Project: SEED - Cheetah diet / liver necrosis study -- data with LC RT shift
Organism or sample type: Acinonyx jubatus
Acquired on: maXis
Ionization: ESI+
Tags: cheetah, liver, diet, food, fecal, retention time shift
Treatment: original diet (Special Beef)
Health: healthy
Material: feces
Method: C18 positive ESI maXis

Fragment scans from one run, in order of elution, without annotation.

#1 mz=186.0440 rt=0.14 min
m/z|RelativeIntensity
84.960|100
102.970|12
116.970|18
125.987|7
126.966|7
128.961|6
145.014|5

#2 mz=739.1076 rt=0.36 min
m/z|RelativeIntensity
100.052|2
100.076|12
101.061|37
116.071|3
118.086|100
119.091|10
120.090|3
159.028|3
540.003|4
622.026|56
623.033|13

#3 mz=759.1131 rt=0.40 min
m/z|RelativeIntensity
121.065|31
122.068|3
138.091|16
139.095|1
477.993|1
540.002|2
622.029|100
623.032|16
624.033|3

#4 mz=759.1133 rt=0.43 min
m/z|RelativeIntensity
121.065|36
122.067|2
138.092|13
139.096|2
540.006|2
622.029|100
623.031|15
624.033|2

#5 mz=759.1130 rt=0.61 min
m/z|RelativeIntensity
121.065|37
122.069|3
138.091|14
139.095|2
540.008|3
622.029|100
623.032|16
624.031|2

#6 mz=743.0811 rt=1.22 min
m/z|RelativeIntensity
122.059|4
210.049|12
622.023|6
643.948|5
644.009|100
645.018|11
646.008|5

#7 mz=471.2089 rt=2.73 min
m/z|RelativeIntensity
86.096|4
122.061|4
128.071|3
132.067|10
161.072|6
167.082|5
195.078|59
196.081|5
197.080|4
213.088|5
223.073|100
224.074|13
232.116|4
237.122|4
294.143|8

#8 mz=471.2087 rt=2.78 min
m/z|RelativeIntensity
122.060|4
132.065|21
166.051|7
169.098|3
173.091|3
177.069|3
181.098|5
188.072|3
189.088|3
195.077|59
196.081|6
213.085|3
223.072|100
224.074|15
237.121|3
252.130|2
294.143|10
322.138|7
325.181|3

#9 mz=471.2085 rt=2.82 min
m/z|RelativeIntensity
84.044|2
86.062|3
86.098|2
113.073|2
122.059|3
126.056|2
128.070|4
130.052|2
132.066|11
133.076|3
138.053|2
153.103|3
161.071|3
166.049|3
167.083|3
167.157|2
173.092|5
177.065|2
179.081|2
181.098|4
195.077|47
196.082|4
203.103|3
211.147|3
213.090|6
215.103|3
223.071|100
224.076|10
225.084|2
232.148|3
237.122|4
251.141|2
252.140|2
294.145|8
295.150|2
322.138|8

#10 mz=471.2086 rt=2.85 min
m/z|RelativeIntensity
70.065|2
84.045|2
122.060|2
126.057|3
127.088|2
128.071|2
129.069|2
129.104|2
132.066|16
133.073|2
143.080|2
151.086|2
153.106|2
161.074|4
166.046|3
167.081|4
173.092|5
179.082|4
181.095|5
182.101|2
183.073|2
195.077|79
196.081|9
209.124|2
213.087|3
214.119|2
223.072|100
224.074|14
225.126|2
232.146|5
237.122|4
251.142|2
260.137|2
294.145|13
322.143|6
323.150|2

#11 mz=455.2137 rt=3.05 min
m/z|RelativeIntensity
70.067|3
86.098|2
110.072|5
114.056|2
115.086|3
116.070|18
120.082|3
122.061|5
126.055|3
128.067|4
129.105|4
130.086|2
133.074|3
136.077|3
138.055|3
166.048|3
167.082|2
173.093|2
179.081|3
187.107|2
191.121|2
195.077|76
196.082|8
199.108|5
213.088|4
223.072|100
224.074|11
225.084|3
226.156|3
230.112|2
231.096|5
237.124|4
286.138|2
294.145|9
295.147|3
322.141|7

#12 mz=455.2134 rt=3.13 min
m/z|RelativeIntensity
116.071|13
120.044|1
122.060|3
133.077|1
149.071|2
161.071|2
166.051|3
167.082|2
179.082|2
195.077|76
196.080|8
213.088|3
223.071|100
224.074|13
225.076|2
232.145|3
260.139|1
276.134|1
294.145|9
295.149|1
322.139|6
323.142|1

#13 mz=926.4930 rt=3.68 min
m/z|RelativeIntensity
129.101|14
155.081|9
173.094|29
187.107|7
189.088|52
214.119|11
230.116|12
270.146|16
285.191|19
287.138|12
313.192|10
327.168|28
329.180|7
367.235|9
398.241|46
399.244|7
415.195|11
426.235|87
427.236|23
483.255|10
554.339|11
582.326|26
612.341|10
614.314|77
615.317|25
616.312|8
621.339|7
639.350|24
640.347|11
710.415|11
711.417|11
720.399|10
738.414|71
739.416|38
923.009|16
926.493|100

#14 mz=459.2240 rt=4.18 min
m/z|RelativeIntensity
84.079|1
86.097|4
110.071|1
120.080|2
124.076|11
125.079|1
132.102|1
138.091|2
139.050|3
157.062|8
170.092|2
173.092|1
180.102|100
181.104|15
185.166|5
199.178|1
200.191|1
241.133|3
244.095|4
245.185|1
246.112|2
255.064|2
272.094|1
290.103|9
291.104|2
303.170|17
304.177|5
334.139|1

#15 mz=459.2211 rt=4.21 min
m/z|RelativeIntensity
72.082|2
84.081|2
86.096|12
87.100|2
97.040|2
110.073|2
120.081|2
124.075|7
139.049|4
143.088|2
157.060|8
157.136|2
173.131|2
180.054|2
180.102|100
181.105|8
185.163|8
199.179|2
201.120|2
213.159|6
227.176|2
231.170|2
244.096|8
245.099|2
245.185|5
246.112|2
246.190|2
272.094|2
273.103|2
276.081|2
290.101|14
291.105|3
303.168|19
304.168|4
321.167|2
456.215|2

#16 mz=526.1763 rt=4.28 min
m/z|RelativeIntensity
116.072|2
148.004|2
154.929|1
157.133|1
180.100|1
196.941|3
214.952|4
343.163|2
351.167|1
369.176|5
370.183|2
375.190|2
383.149|1
387.184|10
388.185|3
405.195|8
406.200|1
407.114|2
407.188|1
423.204|5
424.211|2
425.127|2
443.140|2
455.140|1
467.141|3
469.165|2
485.150|70
486.156|18
487.159|3
503.161|100
504.164|28
505.159|11
507.158|1
521.172|6
522.169|1
523.328|1

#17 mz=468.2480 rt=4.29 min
m/z|RelativeIntensity
110.069|2
124.077|1
126.025|1
156.075|1
180.102|5
211.123|1
212.131|1
225.136|2
270.135|2
271.145|3
272.151|1
283.142|4
285.158|20
286.164|4
343.164|16
344.171|100
345.176|25
346.174|2
371.222|3
465.198|1
466.215|1
466.288|3
468.246|8

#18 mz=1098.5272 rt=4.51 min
m/z|RelativeIntensity
126.054|10
138.053|10
143.080|5
155.081|8
168.067|17
173.093|35
186.074|18
189.088|24
193.097|5
204.087|100
205.091|14
230.114|11
263.134|6
286.079|8
319.241|6
343.168|8
355.259|7
356.264|9
366.139|75
367.140|17
373.278|6
464.281|19
465.282|7
542.249|7
591.317|19
592.323|8
613.303|5
689.265|6

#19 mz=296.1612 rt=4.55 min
m/z|RelativeIntensity
96.081|15
106.065|4
110.060|43
111.064|4
122.095|3
124.075|100
125.083|41
126.090|6
132.081|3
136.076|23
162.091|4
164.072|34
165.074|3
166.086|3
179.092|4
180.102|10
197.106|4
208.113|3
210.116|7
211.123|33
212.128|16
223.127|3
224.133|7
225.138|23
226.146|8
239.153|9
265.133|5
269.126|13
270.136|12
271.142|11
272.143|4
282.134|7
283.143|17
284.148|6
285.158|51
286.163|8

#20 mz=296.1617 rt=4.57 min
m/z|RelativeIntensity
81.056|3
96.080|15
97.084|3
106.065|9
110.060|25
111.061|3
120.081|2
124.075|100
125.082|46
126.090|8
136.076|25
164.070|39
180.100|10
196.098|3
197.108|3
198.116|3
209.108|4
210.118|4
211.122|32
212.127|14
224.127|8
225.137|24
226.143|7
239.153|8
256.116|3
265.131|4
266.142|3
269.130|10
270.136|11
271.142|14
272.148|4
282.135|7
283.144|14
284.150|8
285.160|56
286.163|10

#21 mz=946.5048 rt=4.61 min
m/z|RelativeIntensity
109.101|5
141.018|31
145.048|10
149.132|7
159.028|10
163.061|13
173.092|5
175.147|5
177.040|6
189.087|8
189.163|9
191.178|4
201.164|11
203.179|10
205.159|7
207.174|5
219.174|8
245.189|6
313.252|4
381.318|9
403.334|9
409.344|8
421.345|74
422.350|23
423.362|6
439.355|100
440.359|29
441.361|7
457.363|14
458.364|8
480.279|5
535.373|5
553.386|8
571.398|11
597.372|10
615.387|6

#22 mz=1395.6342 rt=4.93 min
m/z|RelativeIntensity
103.038|2
109.028|13
127.039|14
139.041|2
141.017|5
145.051|6
159.027|1
163.060|6
169.049|34
170.053|2
177.037|2
187.059|5
189.165|1
211.059|4
219.173|1
229.069|40
230.073|4
247.081|2
271.079|4
272.087|1
289.091|100
290.094|18
291.095|3
321.078|2
325.107|1
381.316|1
409.347|1
421.344|10
422.346|2
439.355|16
440.356|7
457.367|18
458.370|5
597.372|2
615.391|4
633.399|2

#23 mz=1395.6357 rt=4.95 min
m/z|RelativeIntensity
103.039|4
109.028|3
127.039|13
141.017|5
145.048|3
159.027|2
163.060|7
169.049|23
170.052|2
177.039|2
187.059|12
189.163|1
211.060|6
229.070|46
230.073|5
231.075|1
289.091|100
290.094|12
291.096|2
321.080|2
339.091|1
381.313|1
421.345|7
422.348|2
439.354|14
440.358|5
457.365|12
458.369|4
459.365|1
597.377|2
615.384|3
616.393|1
633.390|1

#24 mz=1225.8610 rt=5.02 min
m/z|RelativeIntensity
337.251|3
355.262|83
356.265|22
357.268|3
373.272|100
374.276|26
375.278|4
391.282|22
392.286|6
781.556|2
782.560|1
799.566|6
800.570|3
817.577|11
818.581|6
819.583|2

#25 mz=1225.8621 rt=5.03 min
m/z|RelativeIntensity
337.251|3
355.262|85
356.265|22
357.268|3
373.272|100
374.275|26
375.279|4
391.282|22
392.285|6
781.556|2
799.566|6
800.569|3
817.576|10
818.580|5
819.583|2

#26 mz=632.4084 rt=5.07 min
m/z|RelativeIntensity
147.118|11
197.136|8
202.082|18
215.180|7
229.156|9
261.159|7
267.147|12
317.223|9
325.151|12
327.129|13
328.138|11
335.236|17
336.237|7
337.252|9
353.247|82
354.248|22
355.265|39
356.267|7
371.256|100
372.168|9
372.261|18
373.270|10
389.266|41
411.219|17
427.215|11
428.217|7
429.229|26
445.224|48
446.230|16
447.244|35
448.248|11
463.236|36
465.250|24
481.242|50
482.243|13
483.262|19

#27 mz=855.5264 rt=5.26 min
m/z|RelativeIntensity
109.102|1
148.059|2
169.051|1
189.086|2
337.254|1
351.099|1
355.261|4
357.282|2
373.275|3
374.274|1
413.298|1
414.303|2
415.309|2
429.231|2
445.249|6
446.199|1
446.256|2
447.271|100
448.273|24
449.275|4
451.242|1
463.239|2
465.247|8
466.258|3
483.262|8
484.258|2
651.887|1
837.512|4
853.506|3
855.526|87

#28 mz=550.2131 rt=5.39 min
m/z|RelativeIntensity
126.023|1
147.119|2
337.247|1
355.260|3
356.266|1
389.266|1
393.205|3
411.220|34
412.221|9
413.226|2
429.229|35
430.234|11
431.229|1
445.224|2
447.240|76
448.245|21
449.247|3
450.250|1
451.234|2
465.252|3
469.207|2
491.173|1
493.182|1
509.186|49
510.186|15
511.197|5
527.196|100
528.201|26
529.200|8
530.206|2
545.205|26
546.211|7
547.220|4
547.322|4
547.365|3
548.331|2

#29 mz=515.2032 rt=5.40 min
m/z|RelativeIntensity
135.114|1
142.938|53
144.935|2
145.099|3
165.090|2
187.150|1
253.194|2
357.277|2
395.254|100
396.259|21
397.260|2
417.236|6
429.231|1
433.251|1
435.243|6
436.256|3
451.236|3
504.359|2
515.201|6

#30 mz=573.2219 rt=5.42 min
m/z|RelativeIntensity
133.100|2
164.920|6
165.052|3
166.086|24
167.088|2
182.082|6
227.142|2
271.061|2
283.060|16
284.060|3
301.154|2
309.257|2
319.243|5
337.254|6
338.257|2
355.262|2
356.260|4
395.248|4
411.223|2
413.239|3
430.120|3
430.236|2
431.137|2
431.245|3
435.250|3
447.237|2
448.136|100
449.141|28
450.143|9
511.196|4
512.215|2
518.310|2
528.204|5
529.203|4
570.351|2
571.252|2

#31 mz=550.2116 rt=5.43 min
m/z|RelativeIntensity
140.066|3
227.150|4
353.259|3
393.200|4
395.225|19
396.224|4
399.340|4
411.222|51
412.233|8
413.232|30
414.241|5
429.228|43
430.233|20
431.244|14
447.240|78
448.241|22
449.261|7
451.238|3
463.232|6
465.251|6
483.258|4
491.175|5
493.191|13
509.190|41
510.189|10
511.203|34
512.215|3
527.196|100
528.195|28
529.208|28
530.222|5
545.202|18
546.211|4
547.323|16
548.312|5

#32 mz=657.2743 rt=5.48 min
m/z|RelativeIntensity
109.023|3
127.036|3
169.049|10
261.028|6
279.043|6
303.040|5
343.130|5
361.067|3
440.219|3
453.167|3
538.236|6
544.265|7
596.201|4
596.265|3
616.206|4
655.274|100

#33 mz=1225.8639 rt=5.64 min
m/z|RelativeIntensity
337.253|2
355.263|59
356.266|14
357.269|2
373.273|100
374.277|27
375.279|4
391.283|7
392.286|2
781.556|2
782.563|1
799.568|7
800.571|3
801.577|1
817.578|22
818.582|12
819.586|4

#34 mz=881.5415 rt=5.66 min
m/z|RelativeIntensity
213.165|1
245.154|2
247.167|1
319.244|1
321.255|1
337.253|5
338.255|1
339.268|3
355.263|100
356.266|26
357.278|39
358.282|10
359.285|1
371.257|1
373.273|64
374.276|18
375.283|3
391.282|3
783.570|1

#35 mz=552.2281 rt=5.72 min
m/z|RelativeIntensity
120.082|3
149.133|3
161.134|3
166.087|8
180.102|26
215.178|4
303.168|7
329.117|5
335.238|4
347.128|9
349.064|4
357.278|8
395.224|74
396.227|18
397.234|4
413.237|100
414.238|23
415.243|6
431.246|37
432.253|11
433.248|4
449.257|11
475.178|4
493.192|98
494.193|30
495.195|11
511.202|96
512.205|29
513.198|11
529.212|84
530.218|30
531.209|9
547.224|22
548.222|9
549.152|4
549.222|4

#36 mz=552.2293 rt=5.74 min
m/z|RelativeIntensity
107.082|3
121.096|4
161.130|7
163.147|4
166.092|4
180.101|12
303.174|3
355.259|7
357.280|7
395.227|76
396.227|18
397.232|3
411.217|8
413.234|95
414.238|31
415.251|4
427.085|7
429.231|4
431.245|29
432.251|9
447.243|5
449.257|6
465.241|4
467.271|4
493.191|69
494.195|23
495.187|7
505.278|4
511.201|100
512.201|25
513.206|13
529.211|87
530.220|26
531.219|9
547.224|18
548.238|7

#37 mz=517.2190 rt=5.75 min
m/z|RelativeIntensity
95.085|3
142.939|100
144.936|5
180.100|7
303.169|5
347.123|3
357.275|3
358.281|3
393.210|7
395.225|9
397.271|10
411.222|21
413.238|12
429.187|3
429.231|17
430.232|7
431.244|28
432.245|8
447.240|10
448.254|3
449.255|21
450.255|8
465.256|9
467.266|17
468.270|7
473.197|5
496.261|4
514.211|3

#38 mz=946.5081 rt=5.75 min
m/z|RelativeIntensity
129.055|7
147.066|5
149.131|5
159.032|8
161.131|5
163.149|5
189.162|12
191.182|5
196.181|5
203.180|14
207.177|9
217.198|7
247.203|6
303.169|6
321.258|5
357.278|100
358.283|26
359.276|7
375.290|7
387.249|5
397.275|15
405.349|9
423.359|38
424.364|22
441.370|39
442.372|10
457.329|5
473.323|6
475.339|12
529.205|7
537.272|5
599.399|14
600.402|7
615.316|10

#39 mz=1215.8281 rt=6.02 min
m/z|RelativeIntensity
437.265|1
805.529|2
806.530|1
821.523|2
822.521|2
823.537|100
824.541|52
825.543|15
826.546|3
827.534|2
1215.831|2

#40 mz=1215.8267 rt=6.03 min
m/z|RelativeIntensity
435.249|3
437.266|1
465.254|2
805.531|2
819.508|7
820.510|7
821.521|81
822.524|43
823.536|100
824.540|46
825.542|12
826.540|3
827.537|2
828.529|1
1213.807|1
1215.817|1
